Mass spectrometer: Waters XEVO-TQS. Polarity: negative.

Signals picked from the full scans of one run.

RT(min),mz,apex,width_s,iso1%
14.91,338.771,8.2e6,13,-
14.91,339.091,8.0e6,8,-
14.91,282.887,8.0e6,13,-
14.91,283.208,7.7e6,18,-
14.91,283.015,7.3e6,8,-
14.91,283.143,6.5e6,13,-
14.91,283.336,5.5e6,18,-
14.91,173.036,5.3e6,37,-
14.91,282.759,4.6e6,11,-
14.91,282.695,4.3e6,8,-
16.40,119.003,1.1e7,37,-
16.40,94.547,9.5e6,26,-
16.40,77.069,8.9e6,40,-
16.40,119.195,8.7e6,32,-
16.40,76.813,7.9e6,29,-
16.40,118.811,7.7e6,37,-
16.40,155.238,5.7e6,42,-
16.40,118.555,4.7e6,55,-
16.44,172.971,1.7e7,34,-
16.44,173.100,1.6e7,24,-
16.44,94.931,1.6e7,21,-
16.44,94.803,1.5e7,21,-
16.44,94.867,1.4e7,24,-
16.44,95.188,1.3e7,26,-
16.44,94.995,1.3e7,26,-
16.44,94.739,1.2e7,26,-
16.44,172.523,1.2e7,26,-
16.44,172.651,1.2e7,37,-
16.44,172.715,1.2e7,32,-
16.44,95.124,1.2e7,26,-
16.44,172.779,1.2e7,40,-
16.44,95.059,1.2e7,24,-
16.44,94.675,1.1e7,32,-
16.44,256.705,1.0e7,84,-
16.44,154.918,1.0e7,29,-
16.44,94.611,1.0e7,21,-
16.44,197.042,1.0e7,47,-
16.44,95.252,9.6e6,21,-
16.44,196.914,8.7e6,116,-
16.44,119.131,8.4e6,34,-
16.44,94.483,7.9e6,24,-
16.44,76.877,7.8e6,32,-
16.44,154.726,7.7e6,37,-
16.44,77.005,7.7e6,37,-
16.44,197.170,7.3e6,158,-
16.44,76.941,7.0e6,40,-
16.44,76.621,6.9e6,45,-
16.44,76.749,6.4e6,29,-
16.44,173.292,6.2e6,40,-
16.44,154.534,5.3e6,32,-
16.44,95.316,5.2e6,26,-
16.44,76.493,5.0e6,42,-
16.44,77.261,4.6e6,16,-
16.49,172.907,1.5e7,34,-
16.49,173.036,1.2e7,40,-
16.49,172.587,1.0e7,29,-
16.49,119.067,1.0e7,34,-
16.49,173.164,9.8e6,37,-
16.49,154.854,9.7e6,40,-
16.49,197.234,9.4e6,47,-
16.49,154.982,9.1e6,37,-
16.49,196.786,8.9e6,32,-
16.49,196.850,8.9e6,47,-
16.49,155.110,8.8e6,26,-
16.49,77.133,8.8e6,24,-
16.49,197.106,8.6e6,82,-
16.49,119.259,8.3e6,24,-
16.49,118.939,8.0e6,50,-
16.49,118.875,8.0e6,26,-
16.49,196.594,7.9e6,42,-
16.49,196.722,7.5e6,90,-
16.49,196.658,7.4e6,45,-
16.49,154.598,6.4e6,34,-
16.49,118.747,6.1e6,55,-
16.49,154.662,6.0e6,97,-
16.49,196.530,5.9e6,61,-
16.49,76.557,5.8e6,42,-
16.49,338.579,5.8e6,63,-
16.49,197.298,5.7e6,100,-
16.49,315.022,5.5e6,69,-
16.49,155.174,5.3e6,45,-
16.49,118.683,5.2e6,97,-
16.49,118.619,4.7e6,84,-
16.49,336.595,4.5e6,32,-
16.53,172.843,1.2e7,42,-
16.53,256.833,1.1e7,97,-
16.53,256.769,1.1e7,92,-
16.53,233.212,1.1e7,42,-
16.53,173.228,1.0e7,29,-
16.53,256.961,9.8e6,90,-
16.53,257.025,9.8e6,90,-
16.53,155.046,9.5e6,29,-
16.53,257.089,9.0e6,105,-
16.53,257.153,8.1e6,74,-
16.53,256.449,7.7e6,150,-
16.53,172.459,7.5e6,42,-
16.53,154.790,7.3e6,53,-
16.53,76.685,6.8e6,26,-
16.53,254.593,6.1e6,74,-
16.53,77.197,6.1e6,26,-
